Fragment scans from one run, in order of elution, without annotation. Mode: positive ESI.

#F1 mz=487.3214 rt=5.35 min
-----
215.1788 / 13.6%
233.1857 / 16.4%
299.2581 / 12.8%
383.0893 / 15.1%
403.1296 / 27.5%
413.2547 / 21.5%
419.1426 / 13.6%
419.1790 / 16.8%
421.1354 / 31.6%
424.1426 / 15.6%
426.1340 / 39.6%
437.1873 / 14.7%
444.1467 / 64.4%
445.1559 / 31.8%
446.1562 / 13.0%
449.1476 / 23.7%
485.3060 / 27.5%
487.3264 / 100.0%
-----

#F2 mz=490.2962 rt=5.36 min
-----
133.1020 / 9.7%
175.1477 / 17.7%
281.0895 / 8.0%
383.0975 / 11.5%
403.1237 / 12.1%
413.2495 / 7.8%
421.1342 / 47.2%
422.1348 / 13.5%
426.1436 / 63.6%
427.1411 / 9.6%
428.1431 / 8.8%
429.2076 / 11.2%
444.1498 / 100.0%
445.1536 / 35.5%
446.1498 / 20.5%
449.1552 / 11.4%
487.3286 / 13.8%
488.3308 / 8.6%
-----

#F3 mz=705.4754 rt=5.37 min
-----
121.1026 / 5.5%
131.0815 / 3.4%
133.0892 / 7.7%
135.1129 / 3.6%
147.1195 / 3.4%
163.1497 / 4.8%
193.1222 / 3.6%
229.1904 / 4.5%
235.1751 / 5.6%
239.1815 / 3.9%
275.2037 / 3.4%
339.2582 / 3.3%
353.2089 / 3.4%
357.2794 / 100.0%
358.2799 / 28.1%
359.2889 / 11.5%
375.2787 / 5.7%
376.2864 / 5.3%
-----

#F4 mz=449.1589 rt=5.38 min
-----
189.0345 / 4.4%
203.0509 / 5.6%
213.1630 / 4.7%
381.0936 / 5.2%
383.0950 / 10.1%
385.1102 / 8.0%
403.1236 / 6.0%
421.1353 / 38.7%
422.1390 / 14.2%
424.1486 / 6.1%
426.1394 / 65.6%
427.1529 / 14.6%
428.1445 / 6.5%
437.1893 / 5.6%
442.1552 / 6.9%
444.1499 / 100.0%
445.1527 / 30.5%
446.1549 / 8.5%
-----

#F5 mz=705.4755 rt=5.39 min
-----
135.1143 / 5.3%
147.1207 / 4.0%
163.1490 / 3.9%
171.1353 / 6.1%
175.1484 / 9.5%
177.1147 / 7.6%
195.1387 / 8.9%
243.1976 / 5.6%
295.2317 / 3.8%
321.2610 / 4.6%
339.2696 / 7.2%
355.2610 / 12.9%
357.1756 / 4.3%
357.2784 / 100.0%
358.2831 / 37.6%
373.2775 / 15.4%
375.2845 / 13.6%
703.4780 / 3.8%
-----

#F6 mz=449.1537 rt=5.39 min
-----
179.0173 / 6.1%
381.0916 / 6.7%
401.1818 / 5.9%
401.3030 / 14.4%
403.1196 / 7.5%
405.1564 / 5.7%
408.1289 / 5.9%
419.1321 / 6.7%
421.1367 / 37.0%
422.1357 / 11.2%
426.1422 / 69.0%
427.1422 / 9.6%
428.1797 / 5.9%
437.1865 / 7.4%
442.1593 / 8.0%
444.1510 / 100.0%
445.1521 / 16.6%
446.1516 / 12.5%
-----

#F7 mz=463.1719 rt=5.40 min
-----
123.1163 / 7.7%
203.0537 / 8.8%
239.0501 / 8.8%
365.0921 / 7.4%
395.1019 / 10.5%
397.1170 / 25.5%
408.1796 / 9.5%
417.1299 / 9.7%
435.1476 / 36.0%
436.1540 / 8.3%
440.1582 / 66.1%
441.1538 / 9.7%
456.1432 / 7.9%
458.1633 / 100.0%
459.1690 / 19.2%
460.1655 / 10.3%
460.2581 / 24.4%
461.2715 / 10.6%
-----

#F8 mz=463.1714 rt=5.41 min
-----
187.0215 / 6.5%
202.9819 / 6.1%
379.1071 / 5.8%
395.1150 / 4.8%
396.0827 / 5.3%
397.1197 / 5.4%
399.1341 / 6.7%
433.1506 / 6.4%
435.1486 / 32.9%
436.1507 / 8.1%
440.1581 / 39.5%
441.1643 / 15.1%
444.1448 / 5.7%
458.1638 / 100.0%
459.1671 / 12.1%
460.1603 / 12.6%
460.2614 / 29.3%
461.2634 / 7.2%
-----

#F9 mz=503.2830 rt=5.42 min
-----
226.9683 / 2.2%
247.1708 / 3.4%
277.0149 / 2.2%
360.7432 / 2.3%
397.1417 / 3.5%
399.0939 / 2.3%
417.1374 / 7.0%
435.1506 / 9.7%
440.1550 / 10.3%
441.1575 / 2.6%
456.1734 / 2.7%
458.1641 / 17.4%
459.1672 / 7.1%
460.1659 / 2.4%
463.1630 / 4.7%
464.1676 / 2.6%
501.2975 / 2.6%
503.2837 / 100.0%
-----

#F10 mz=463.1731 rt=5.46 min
-----
143.0865 / 10.4%
269.1939 / 17.9%
271.1609 / 10.6%
379.0820 / 10.8%
395.0963 / 11.9%
397.1117 / 18.5%
399.1325 / 18.3%
415.1325 / 11.3%
419.2131 / 11.9%
435.1490 / 92.9%
436.1652 / 14.0%
440.1606 / 61.9%
441.1580 / 15.4%
454.1656 / 10.2%
456.1706 / 13.7%
458.1678 / 100.0%
459.1680 / 20.2%
460.1681 / 21.4%
-----

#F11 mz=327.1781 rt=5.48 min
-----
85.1027 / 8.8%
93.0704 / 4.2%
97.0664 / 5.0%
111.0855 / 4.2%
133.1060 / 5.2%
149.1248 / 6.0%
171.0095 / 12.7%
173.1396 / 7.5%
185.0259 / 7.5%
199.0363 / 6.0%
225.1815 / 4.4%
295.2262 / 4.6%
299.1664 / 4.9%
311.1839 / 7.3%
325.0709 / 4.9%
325.1689 / 9.8%
325.2061 / 5.9%
327.1774 / 100.0%
-----

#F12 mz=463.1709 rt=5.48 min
-----
395.0944 / 14.0%
397.1111 / 13.1%
399.0909 / 10.3%
401.1239 / 8.1%
416.1353 / 7.9%
417.1376 / 19.8%
419.1433 / 8.5%
435.1503 / 66.7%
436.1499 / 30.7%
437.1451 / 11.9%
440.1558 / 77.8%
441.1576 / 7.6%
442.1910 / 8.5%
457.1653 / 11.6%
458.1672 / 100.0%
459.1654 / 30.3%
460.1645 / 18.4%
461.2753 / 7.8%
-----

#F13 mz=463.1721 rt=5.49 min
-----
327.0311 / 11.5%
379.0944 / 8.7%
393.1010 / 9.3%
397.0896 / 12.1%
397.1277 / 14.7%
399.1310 / 10.8%
415.1251 / 17.8%
417.1381 / 20.9%
419.2114 / 13.9%
433.1519 / 11.0%
435.1530 / 54.0%
436.1575 / 37.8%
440.1523 / 54.3%
441.1585 / 29.6%
442.1513 / 9.0%
458.1673 / 100.0%
459.1716 / 25.2%
460.1702 / 12.4%
-----

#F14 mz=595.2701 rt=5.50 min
-----
133.0816 / 7.5%
165.1254 / 6.7%
169.1007 / 13.6%
177.1151 / 7.5%
269.2056 / 12.4%
301.0952 / 7.1%
355.1880 / 9.4%
356.2007 / 7.7%
357.2000 / 7.3%
415.2084 / 12.6%
435.1525 / 7.3%
475.2406 / 11.6%
477.4910 / 6.9%
495.0671 / 7.9%
535.2038 / 9.4%
535.2504 / 13.2%
592.3464 / 7.1%
595.2759 / 100.0%
-----

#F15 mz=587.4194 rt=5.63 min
-----
89.0600 / 4.4%
133.0859 / 5.3%
199.1696 / 100.0%
200.1729 / 14.6%
569.3910 / 12.1%
570.3918 / 4.4%
587.4182 / 11.2%
-----

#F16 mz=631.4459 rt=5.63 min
-----
89.0592 / 4.7%
133.0862 / 6.9%
199.1694 / 100.0%
200.1724 / 12.1%
613.4171 / 14.3%
614.4199 / 5.0%
631.4467 / 20.6%
-----

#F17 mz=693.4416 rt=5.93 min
-----
89.0608 / 11.2%
121.1003 / 4.0%
133.0850 / 4.1%
155.1077 / 6.4%
217.1971 / 5.3%
313.2225 / 3.9%
337.2245 / 4.9%
393.2358 / 6.0%
455.2801 / 3.9%
515.3273 / 3.9%
635.3314 / 5.6%
637.3036 / 8.8%
637.3402 / 5.1%
642.4443 / 3.9%
689.4495 / 5.9%
690.4405 / 8.1%
691.4537 / 9.7%
693.4382 / 100.0%
-----

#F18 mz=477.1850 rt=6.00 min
-----
178.9799 / 7.0%
190.9793 / 7.7%
195.0082 / 7.4%
217.0368 / 7.7%
339.2892 / 9.1%
411.1208 / 13.0%
429.1308 / 12.5%
431.1541 / 25.3%
432.1630 / 8.3%
449.1651 / 52.6%
450.1703 / 8.7%
454.1710 / 54.0%
455.1905 / 9.0%
472.1785 / 100.0%
473.1891 / 13.6%
474.1867 / 15.5%
475.1751 / 6.5%
477.1835 / 6.7%
-----

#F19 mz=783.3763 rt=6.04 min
-----
133.0851 / 7.8%
171.1386 / 14.2%
199.1654 / 8.4%
481.2907 / 15.0%
482.3102 / 7.4%
483.2683 / 7.6%
541.3224 / 10.5%
542.3165 / 7.1%
601.3255 / 9.6%
602.3275 / 8.2%
603.3254 / 12.3%
721.3762 / 26.3%
723.3483 / 17.3%
724.3642 / 8.6%
779.3734 / 9.5%
781.3998 / 48.6%
781.5082 / 7.8%
783.3809 / 100.0%
-----

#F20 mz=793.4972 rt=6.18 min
-----
87.0449 / 8.8%
89.0596 / 24.5%
121.0631 / 7.6%
133.0855 / 38.4%
177.1116 / 17.9%
221.1382 / 19.9%
227.2002 / 33.5%
243.1532 / 9.1%
247.2053 / 22.1%
265.1650 / 7.3%
291.2318 / 14.8%
407.2021 / 7.1%
451.2308 / 9.5%
782.4764 / 7.8%
789.5256 / 9.7%
790.5527 / 13.4%
790.9984 / 89.4%
791.4996 / 100.0%
-----

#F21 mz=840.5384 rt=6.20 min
-----
89.0599 / 1.8%
133.0850 / 1.9%
227.2001 / 4.2%
228.2046 / 2.7%
639.3571 / 1.5%
836.5886 / 2.7%
837.5034 / 13.9%
837.5843 / 1.6%
838.0038 / 9.4%
838.5059 / 5.7%
839.0054 / 2.4%
840.5383 / 100.0%
-----

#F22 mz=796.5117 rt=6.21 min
-----
89.0598 / 1.7%
133.0848 / 1.9%
227.2010 / 3.0%
228.2041 / 2.2%
595.3278 / 2.3%
792.5579 / 3.0%
793.4755 / 8.3%
793.9774 / 7.7%
794.4798 / 4.3%
794.9838 / 2.0%
796.5119 / 100.0%
-----

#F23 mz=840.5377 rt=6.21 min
-----
133.0870 / 1.7%
227.2007 / 3.9%
228.2031 / 3.2%
639.3590 / 1.8%
836.5879 / 2.0%
837.5032 / 5.6%
837.5891 / 1.2%
838.0038 / 4.3%
838.5035 / 2.5%
840.5372 / 100.0%
-----

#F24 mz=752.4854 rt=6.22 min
-----
133.0864 / 1.6%
227.2009 / 2.5%
228.2034 / 1.7%
551.3049 / 3.0%
749.4493 / 3.9%
749.9521 / 3.5%
750.4557 / 1.8%
752.4861 / 100.0%
-----

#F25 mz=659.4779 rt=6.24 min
-----
89.0595 / 6.3%
133.0858 / 8.8%
177.1117 / 4.8%
221.1381 / 2.4%
227.2009 / 100.0%
228.2044 / 15.8%
463.2509 / 2.3%
641.4474 / 18.4%
642.4501 / 7.0%
659.4781 / 29.8%
-----

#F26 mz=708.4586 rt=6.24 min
-----
133.0861 / 1.3%
507.2770 / 3.1%
705.4233 / 1.9%
705.9258 / 1.9%
708.4595 / 100.0%
-----

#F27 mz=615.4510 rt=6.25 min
-----
89.0598 / 5.4%
133.0858 / 5.6%
177.1128 / 3.4%
227.2008 / 100.0%
228.2040 / 15.5%
597.4211 / 18.6%
598.4244 / 6.5%
615.4511 / 21.0%
-----

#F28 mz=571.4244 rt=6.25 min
-----
89.0598 / 3.5%
133.0856 / 4.9%
177.1122 / 2.2%
227.2010 / 100.0%
228.2046 / 15.7%
553.3947 / 17.0%
554.3991 / 5.5%
571.4241 / 9.5%
-----

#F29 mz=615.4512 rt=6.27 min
-----
89.0594 / 4.0%
133.0859 / 5.8%
177.1113 / 2.9%
227.2008 / 100.0%
228.2042 / 15.9%
597.4211 / 18.5%
598.4241 / 6.1%
615.4501 / 21.0%
-----

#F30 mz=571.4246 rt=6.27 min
-----
89.0596 / 3.5%
133.0856 / 4.1%
177.1125 / 2.2%
227.2007 / 100.0%
228.2039 / 15.8%
553.3949 / 16.9%
554.3990 / 5.3%
571.4252 / 10.4%
-----

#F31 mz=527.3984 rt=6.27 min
-----
89.0599 / 3.7%
133.0855 / 3.1%
227.2008 / 100.0%
228.2040 / 15.4%
509.3682 / 18.4%
510.3732 / 5.5%
527.3982 / 5.2%
-----

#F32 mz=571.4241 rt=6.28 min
-----
89.0596 / 3.2%
133.0858 / 4.3%
177.1126 / 2.7%
227.2008 / 100.0%
228.2043 / 15.5%
553.3946 / 17.8%
554.3986 / 5.5%
571.4241 / 10.6%
-----

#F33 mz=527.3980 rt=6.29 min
-----
89.0594 / 2.8%
133.0852 / 3.3%
177.1124 / 2.1%
227.2008 / 100.0%
228.2043 / 14.9%
509.3690 / 17.0%
510.3730 / 5.5%
527.3989 / 5.2%
-----

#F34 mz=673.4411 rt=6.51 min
-----
85.1023 / 9.7%
89.0582 / 11.0%
133.0872 / 12.1%
149.1298 / 6.9%
165.0996 / 7.4%
177.1210 / 9.7%
183.1057 / 7.1%
201.1636 / 8.8%
243.1424 / 6.5%
254.1442 / 10.1%
257.1471 / 6.6%
385.6936 / 6.5%
485.2880 / 6.6%
670.4937 / 8.8%
670.9468 / 17.1%
671.4404 / 10.0%
671.4991 / 10.5%
673.4492 / 100.0%
-----

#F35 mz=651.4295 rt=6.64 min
-----
87.0418 / 6.3%
89.0611 / 9.6%
117.0909 / 6.7%
133.0835 / 24.0%
199.1168 / 7.2%
221.1357 / 6.0%
325.2755 / 14.9%
351.1579 / 9.1%
353.1770 / 13.1%
369.1818 / 14.9%
371.1874 / 100.0%
372.1885 / 11.4%
390.2006 / 6.0%
531.2996 / 7.9%
648.3987 / 12.3%
649.3751 / 10.1%
649.4326 / 11.9%
651.4261 / 73.2%
-----

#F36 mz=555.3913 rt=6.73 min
-----
87.0442 / 2.1%
89.0594 / 9.3%
133.0857 / 8.1%
205.1061 / 2.3%
227.2005 / 100.0%
228.2050 / 13.5%
255.2328 / 20.3%
257.2329 / 2.4%
493.2891 / 2.5%
510.3792 / 2.2%
544.8477 / 3.7%
552.8679 / 5.0%
553.2977 / 8.5%
555.3896 / 14.7%
-----

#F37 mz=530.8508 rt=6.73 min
-----
85.0984 / 5.4%
89.0627 / 15.3%
107.0848 / 6.5%
121.1022 / 4.5%
133.0857 / 5.6%
165.0925 / 5.0%
177.1143 / 9.1%
188.1017 / 5.8%
211.2032 / 9.0%
221.1388 / 6.3%
255.2323 / 100.0%
256.2354 / 28.7%
298.1718 / 5.3%
399.2375 / 4.7%
457.2798 / 13.2%
522.3400 / 13.2%
529.2982 / 94.2%
530.8557 / 21.7%
-----

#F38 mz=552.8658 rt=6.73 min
-----
87.0435 / 3.0%
89.0605 / 2.1%
133.0846 / 5.2%
177.1158 / 3.0%
221.1344 / 2.8%
227.2006 / 100.0%
228.2034 / 15.9%
255.2320 / 22.9%
256.2361 / 5.5%
509.3741 / 2.5%
510.3816 / 2.1%
544.8580 / 3.2%
550.3452 / 3.0%
551.2642 / 4.0%
551.3349 / 2.8%
552.8705 / 5.0%
-----

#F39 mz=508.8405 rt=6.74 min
-----
85.1008 / 4.1%
89.0594 / 14.9%
133.0854 / 6.2%
166.0899 / 5.4%
177.1109 / 8.5%
188.1040 / 6.0%
210.1165 / 4.4%
211.2036 / 8.7%
221.1395 / 3.8%
227.1994 / 52.4%
228.2022 / 7.4%
255.2319 / 100.0%
256.2349 / 15.1%
315.2155 / 5.0%
500.3354 / 8.4%
500.8261 / 5.9%
507.2956 / 20.5%
508.8406 / 4.9%
-----

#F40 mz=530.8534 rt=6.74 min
-----
89.0602 / 7.8%
133.0867 / 11.0%
155.0963 / 4.1%
177.1089 / 3.3%
210.1170 / 4.5%
211.2040 / 4.6%
231.2078 / 4.4%
254.1508 / 3.9%
255.2320 / 100.0%
256.2345 / 24.8%
283.1664 / 3.9%
333.1938 / 3.5%
457.2755 / 12.5%
458.2838 / 6.5%
522.3325 / 7.2%
522.8432 / 4.9%
528.3188 / 5.0%
529.2983 / 94.3%
-----

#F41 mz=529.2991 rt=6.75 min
-----
85.1060 / 4.1%
89.0606 / 15.1%
133.0840 / 10.9%
177.1087 / 4.5%
188.1028 / 8.3%
211.2079 / 5.0%
227.2023 / 4.6%
233.0727 / 3.9%
255.2320 / 97.1%
256.2383 / 13.9%
265.1648 / 3.4%
356.7625 / 3.5%
457.2716 / 7.7%
522.3325 / 8.1%
522.8452 / 5.5%
526.3489 / 6.8%
526.8138 / 6.0%
529.2991 / 100.0%
-----

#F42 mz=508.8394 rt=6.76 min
-----
89.0588 / 12.8%
133.0853 / 6.7%
177.1112 / 3.5%
188.1045 / 3.7%
210.1149 / 3.3%
211.2048 / 3.0%
227.2012 / 92.9%
228.2051 / 10.8%
255.2317 / 100.0%
256.2339 / 18.6%
315.2201 / 2.6%
395.2295 / 2.9%
465.3382 / 3.8%
500.3299 / 6.0%
500.8276 / 7.7%
506.3290 / 3.3%
507.2937 / 11.5%
508.8423 / 4.9%
-----

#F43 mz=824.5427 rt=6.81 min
-----
255.2330 / 3.2%
256.2363 / 2.7%
595.3348 / 1.7%
820.5901 / 2.7%
821.5908 / 1.5%
824.5426 / 100.0%
-----

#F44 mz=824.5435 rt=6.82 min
-----
255.2314 / 3.2%
256.2356 / 2.7%
595.3288 / 2.7%
820.5923 / 2.5%
821.5907 / 1.2%
824.5428 / 100.0%
-----

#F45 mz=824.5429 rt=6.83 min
-----
255.2315 / 3.7%
256.2346 / 2.6%
595.3299 / 2.7%
820.5963 / 2.0%
824.5430 / 100.0%
-----

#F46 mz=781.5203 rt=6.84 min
-----
779.5132 / 100.0%
781.5195 / 10.3%
-----

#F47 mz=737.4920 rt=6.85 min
-----
735.4869 / 100.0%
737.4933 / 10.9%
-----

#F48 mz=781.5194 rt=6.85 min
-----
779.5132 / 100.0%
781.5204 / 10.1%
-----

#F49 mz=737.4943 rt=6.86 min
-----
735.4871 / 100.0%
737.4942 / 11.0%
-----

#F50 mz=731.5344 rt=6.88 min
-----
89.0595 / 5.6%
133.0850 / 7.9%
177.1120 / 3.1%
255.2320 / 100.0%
256.2357 / 17.5%
257.2355 / 2.1%
713.5086 / 6.8%
714.5048 / 3.9%
731.5339 / 22.5%
-----

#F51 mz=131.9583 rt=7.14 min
-----
86.0950 / 36.2%
121.9666 / 100.0%
-----

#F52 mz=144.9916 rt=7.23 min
-----
121.9659 / 100.0%
122.9661 / 2.1%
123.9611 / 2.3%
131.9620 / 10.7%
-----

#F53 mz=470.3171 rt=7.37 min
-----
81.0727 / 5.0%
89.0586 / 7.0%
95.0834 / 7.1%
101.0750 / 3.5%
130.8970 / 3.0%
133.0852 / 8.0%
166.0937 / 4.3%
188.1028 / 4.7%
239.2331 / 10.0%
240.2424 / 9.1%
255.2282 / 3.4%
283.2618 / 100.0%
284.2660 / 34.0%
333.1891 / 4.0%
377.2048 / 4.7%
388.1911 / 3.2%
467.3204 / 3.8%
470.3101 / 14.6%
-----

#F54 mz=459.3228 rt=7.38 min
-----
87.0432 / 4.0%
89.0606 / 22.6%
102.0664 / 4.4%
109.1013 / 3.3%
124.0785 / 2.9%
133.0855 / 38.1%
177.0822 / 3.9%
177.1136 / 10.9%
205.1546 / 3.5%
221.1420 / 8.3%
239.2380 / 4.6%
265.1586 / 3.9%
283.2618 / 100.0%
284.2657 / 26.8%
285.2707 / 3.3%
327.8808 / 2.9%
353.2235 / 3.4%
457.3462 / 4.8%
-----

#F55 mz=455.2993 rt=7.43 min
-----
95.0848 / 9.5%
137.0922 / 5.1%
149.1336 / 5.3%
183.1679 / 5.1%
207.1660 / 4.6%
249.1745 / 6.0%
279.1801 / 6.6%
287.1973 / 4.9%
288.0666 / 6.0%
323.1624 / 4.9%
334.1163 / 6.0%
354.8008 / 7.3%
423.9521 / 4.9%
437.3276 / 6.6%
452.3295 / 5.8%
453.2953 / 7.1%
453.3920 / 7.7%
455.2984 / 100.0%
-----

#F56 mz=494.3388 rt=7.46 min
-----
85.1034 / 11.1%
89.0615 / 18.8%
107.0716 / 10.8%
131.0724 / 9.4%
133.0834 / 52.8%
146.0944 / 11.5%
155.0967 / 19.1%
199.1234 / 10.1%
200.0149 / 9.7%
255.2341 / 9.7%
256.2212 / 12.5%
283.2624 / 25.3%
284.2654 / 14.9%
309.2785 / 100.0%
310.2830 / 31.2%
421.2448 / 9.7%
465.3798 / 11.5%
492.3119 / 11.8%
-----

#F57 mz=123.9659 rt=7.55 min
-----
81.0700 / 6.5%
121.9514 / 3.9%
121.9624 / 5.3%
123.9629 / 100.0%
-----

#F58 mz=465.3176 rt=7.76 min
-----
135.1126 / 7.4%
140.0658 / 7.4%
165.0881 / 9.0%
169.8288 / 9.6%
183.1746 / 7.2%
223.0585 / 8.5%
225.0615 / 6.9%
258.1939 / 8.0%
283.0476 / 8.5%
405.2928 / 27.9%
421.8550 / 6.9%
435.2761 / 8.0%
447.2462 / 13.8%
450.3615 / 8.2%
461.0503 / 7.2%
463.2999 / 14.6%
463.3473 / 10.6%
465.3130 / 100.0%
-----

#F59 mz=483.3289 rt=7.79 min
-----
83.0856 / 5.6%
87.0426 / 4.3%
117.0932 / 4.5%
139.1135 / 4.2%
184.8898 / 4.3%
223.0604 / 4.9%
304.0262 / 8.7%
321.8672 / 4.7%
341.1833 / 4.0%
345.8148 / 5.6%
465.4250 / 6.2%
467.0856 / 4.7%
480.3885 / 5.6%
480.4641 / 4.3%
481.2836 / 7.8%
481.3497 / 100.0%
481.5320 / 4.5%
483.3271 / 58.5%
-----

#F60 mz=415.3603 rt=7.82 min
-----
117.0944 / 4.1%
121.1029 / 7.9%
123.0783 / 5.7%
125.1316 / 7.0%
151.0741 / 100.0%
152.0784 / 20.3%
153.0805 / 6.0%
165.0433 / 4.7%
176.0797 / 4.3%
177.0880 / 13.7%
191.1056 / 24.2%
201.1653 / 5.9%
235.2423 / 4.1%
240.2554 / 5.4%
273.2078 / 5.6%
293.3010 / 4.4%
309.2814 / 4.9%
335.1624 / 4.1%
-----

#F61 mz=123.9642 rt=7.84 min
-----
121.9659 / 4.9%
122.0120 / 3.3%
123.9652 / 100.0%
-----

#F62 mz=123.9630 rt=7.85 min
-----
105.9563 / 4.5%
115.9659 / 3.2%
123.9644 / 100.0%
-----

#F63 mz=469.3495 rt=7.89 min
-----
89.0582 / 15.6%
125.1395 / 6.0%
133.0857 / 12.5%
139.0465 / 5.2%
155.0285 / 6.7%
171.1337 / 6.5%
240.8900 / 6.1%
254.2542 / 5.4%
299.2562 / 7.3%
311.2957 / 13.8%
353.4119 / 5.2%
354.8451 / 7.3%
357.1824 / 6.5%
403.3313 / 5.4%
410.2085 / 5.0%
466.3131 / 10.0%
467.3809 / 7.1%
469.3507 / 100.0%
-----

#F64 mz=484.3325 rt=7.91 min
-----
81.0300 / 3.4%
89.0610 / 6.7%
97.0996 / 2.6%
123.1171 / 3.3%
127.1081 / 2.7%
133.0865 / 13.3%
173.1523 / 3.2%
205.1892 / 2.7%
227.1988 / 3.0%
311.2518 / 3.2%
311.2948 / 100.0%
312.2976 / 28.3%
313.2999 / 2.9%
359.2805 / 2.5%
377.2140 / 3.3%
481.2547 / 2.7%
482.2870 / 2.7%
484.3262 / 3.9%
-----

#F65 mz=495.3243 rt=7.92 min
-----
81.0714 / 2.1%
87.0439 / 2.1%
89.0591 / 14.5%
95.0854 / 1.7%
133.0858 / 16.1%
134.0879 / 3.1%
137.1345 / 1.5%
155.0980 / 2.5%
177.1115 / 6.9%
178.1167 / 2.3%
221.1380 / 3.8%
267.1698 / 1.4%
267.2712 / 2.3%
309.2005 / 1.8%
311.2962 / 67.3%
312.2978 / 14.1%
477.3989 / 1.8%
495.3239 / 100.0%
-----

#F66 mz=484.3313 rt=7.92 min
-----
89.0585 / 8.9%
109.1010 / 3.2%
115.1103 / 4.6%
133.0872 / 5.1%
137.1398 / 3.4%
166.0917 / 7.4%
172.0791 / 3.2%
173.1555 / 4.0%
185.1406 / 3.6%
210.1153 / 6.9%
243.1459 / 3.3%
267.2701 / 11.2%
268.2809 / 4.0%
311.2939 / 100.0%
312.2971 / 40.7%
333.1813 / 4.0%
377.2145 / 4.5%
481.3071 / 4.5%
-----

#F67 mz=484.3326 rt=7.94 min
-----
81.0699 / 3.5%
83.0847 / 3.9%
89.0581 / 6.1%
95.0854 / 2.8%
133.0863 / 7.0%
144.0770 / 4.2%
166.0942 / 7.7%
173.1488 / 4.6%
177.1143 / 3.4%
214.1534 / 4.5%
226.0291 / 3.3%
243.1169 / 4.1%
267.2686 / 8.8%
311.2952 / 100.0%
312.2972 / 19.1%
465.2748 / 3.0%
481.3494 / 3.9%
482.3599 / 4.8%
-----

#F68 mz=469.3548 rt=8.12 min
-----
75.0249 / 8.9%
83.0857 / 8.6%
87.0428 / 8.6%
111.1209 / 8.0%
133.1034 / 6.2%
139.1447 / 8.0%
222.8779 / 7.7%
261.2491 / 7.4%
291.3120 / 8.0%
294.3091 / 7.1%
299.2642 / 9.6%
353.1520 / 7.1%
356.2277 / 7.1%
393.2811 / 8.0%
467.3289 / 19.1%
467.3763 / 18.5%
467.4199 / 7.4%
469.3514 / 100.0%
-----

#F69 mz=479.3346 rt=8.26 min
-----
84.0813 / 5.6%
85.0993 / 7.1%
87.0445 / 5.3%
127.1491 / 6.4%
130.0498 / 6.8%
144.0761 / 6.6%
171.1372 / 5.8%
186.9582 / 4.9%
203.1289 / 5.5%
273.8227 / 5.6%
275.1969 / 5.1%
311.3004 / 9.8%
351.2060 / 7.9%
419.2342 / 9.2%
464.4093 / 5.3%
476.3744 / 6.4%
477.3242 / 8.6%
479.3349 / 100.0%
-----

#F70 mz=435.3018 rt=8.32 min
-----
98.9839 / 100.0%
109.1001 / 6.3%
164.9846 / 7.4%
170.0941 / 6.6%
178.9902 / 6.3%
195.0057 / 8.5%
197.0137 / 6.3%
209.1026 / 6.9%
213.0035 / 18.5%
214.9858 / 10.3%
229.9967 / 7.4%
247.2074 / 6.6%
269.0877 / 7.9%
364.9793 / 7.1%
393.2934 / 9.5%
418.2564 / 6.6%
433.2970 / 32.0%
435.3024 / 52.4%
-----

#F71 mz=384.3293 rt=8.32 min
-----
93.0703 / 3.1%
132.0447 / 3.6%
171.1042 / 3.1%
175.1467 / 3.6%
194.1877 / 6.1%
228.8909 / 3.9%
256.1770 / 3.1%
285.7947 / 3.4%
289.1808 / 3.7%
297.8911 / 3.4%
303.3026 / 3.9%
338.2953 / 3.0%
338.3493 / 9.3%
339.3517 / 4.0%
344.3400 / 3.6%
382.2843 / 3.1%
382.3221 / 4.9%
384.3283 / 100.0%
-----

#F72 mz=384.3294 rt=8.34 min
-----
109.0281 / 2.7%
111.1177 / 7.2%
117.0231 / 2.0%
133.0398 / 3.0%
147.0975 / 2.7%
198.1830 / 2.0%
295.1934 / 3.6%
303.3020 / 2.1%
320.7805 / 2.1%
338.3444 / 15.1%
339.3448 / 2.0%
358.8890 / 2.2%
366.3304 / 2.6%
382.2729 / 3.0%
382.3720 / 5.2%
384.3301 / 100.0%
-----

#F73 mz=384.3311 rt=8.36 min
-----
95.0843 / 2.6%
123.1201 / 3.8%
164.0728 / 1.9%
212.1208 / 2.8%
228.1480 / 1.9%
232.0673 / 2.7%
248.9157 / 3.2%
278.1104 / 1.8%
323.1375 / 1.9%
338.3390 / 6.5%
339.3436 / 4.5%
339.7036 / 4.9%
344.3385 / 2.1%
358.0891 / 2.8%
369.3468 / 2.1%
382.2316 / 1.8%
382.4563 / 2.8%
384.3310 / 100.0%
-----

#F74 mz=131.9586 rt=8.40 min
-----
86.0965 / 9.1%
119.9503 / 4.4%
121.9657 / 100.0%
131.9608 / 32.9%
-----

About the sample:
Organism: Homo sapiens
MS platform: maXis impact HD
This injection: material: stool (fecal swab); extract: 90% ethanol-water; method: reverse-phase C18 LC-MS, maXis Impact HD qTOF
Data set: American Gut Phase 1 - Metabolomics
